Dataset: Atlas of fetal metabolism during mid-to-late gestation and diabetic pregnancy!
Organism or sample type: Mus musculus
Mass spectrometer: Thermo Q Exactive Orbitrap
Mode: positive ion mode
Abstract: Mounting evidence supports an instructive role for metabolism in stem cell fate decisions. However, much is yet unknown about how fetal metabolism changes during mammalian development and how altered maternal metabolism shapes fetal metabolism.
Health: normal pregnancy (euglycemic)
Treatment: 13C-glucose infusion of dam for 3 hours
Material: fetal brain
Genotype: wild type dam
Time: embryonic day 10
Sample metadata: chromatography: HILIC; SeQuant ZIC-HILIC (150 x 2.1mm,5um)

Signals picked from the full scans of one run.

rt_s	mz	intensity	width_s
993	665.8184	2.0e4	23
993	517.8638	1.8e4	31
993	812.3026	1.8e4	20
993	791.7911	1.6e4	23
993	790.3208	1.5e4	20
993	854.2934	1.4e4	23
993	959.7561	1.4e4	17
993	833.7822	1.4e4	20
993	748.3293	1.3e4	20
993	917.7657	1.3e4	17
993	749.7993	1.3e4	23
993	591.3567	1.2e4	23
993	165.0120	1.1e4	54
993	865.2848	9.4e3	13
993	252.0249	8.1e3	17
996	654.8282	1.5e5	27
996	128.9934	1.3e5	34
996	128.9585	1.2e5	24
996	778.8287	1.0e5	27
996	168.8876	9.7e4	24
996	147.9979	9.2e4	27
996	676.8100	8.8e4	27
996	674.8373	8.7e4	31
996	968.7754	8.4e4	27
996	168.9223	8.0e4	24
996	592.8277	7.8e4	30
996	738.8102	7.7e4	30
996	822.7926	7.6e4	27
996	212.0325	6.4e4	24
996	621.8555	6.3e4	31
996	486.8381	6.0e4	27
996	552.8096	5.5e4	27
996	685.8284	5.5e4	31
996	169.0057	5.4e4	34
996	128.9732	5.3e4	27
996	168.9533	5.2e4	24
996	643.8373	5.0e4	31
996	601.8458	4.9e4	31
996	168.9398	4.9e4	24
996	831.8110	4.6e4	27
996	530.8288	4.5e4	30
996	614.8103	4.5e4	30
996	895.7841	4.4e4	27
996	484.8944	4.3e4	48
996	104.0086	3.8e4	24
996	979.7660	3.8e4	23
996	180.9637	3.6e4	48
996	211.9515	3.5e4	24
996	234.8231	3.5e4	20
996	946.7940	3.5e4	27
996	873.8021	3.3e4	27
996	186.9563	3.1e4	24
996	915.7937	2.9e4	27
996	234.9536	2.9e4	17
996	990.7570	2.7e4	27
996	760.7916	2.7e4	34
996	171.0990	2.6e4	48
996	168.9361	2.5e4	20
996	864.7824	2.5e4	27
996	234.9297	2.5e4	17
996	782.7753	2.5e4	34
996	166.9747	2.5e4	31
996	190.9537	2.3e4	20
996	168.9755	2.2e4	27
996	314.9019	2.2e4	17
996	296.0509	2.1e4	27
996	274.7902	1.9e4	17
996	106.9426	1.8e4	17
996	296.7827	1.7e4	20
996	592.8013	1.6e4	31
996	875.7745	1.5e4	23
996	957.7835	1.4e4	27
996	70.3158	1.4e4	23
996	581.8365	1.4e4	23
996	706.3390	1.3e4	23
996	644.3379	1.3e4	20
996	106.9599	1.2e4	17
996	686.3304	1.2e4	20
996	82.0268	1.0e4	17
996	79.6471	9.9e3	23
996	539.8454	8.8e3	23
996	118.0524	7.6e3	194
999	208.9382	1.6e5	24
999	105.0426	1.1e5	27
999	508.8459	9.6e4	27
999	136.0214	5.0e4	180
999	579.8643	4.9e4	31
999	727.8192	4.9e4	31
999	862.8113	4.5e4	30
999	698.7923	4.5e4	34
999	636.7920	3.0e4	30
999	184.9610	2.3e4	61
999	612.8369	2.2e4	27
999	928.7562	2.1e4	31
999	209.9722	2.0e4	17
999	216.0661	1.7e4	51
999	664.3478	1.7e4	27
999	506.8726	1.7e4	13
999	398.8844	1.6e4	20
999	528.8546	1.6e4	27
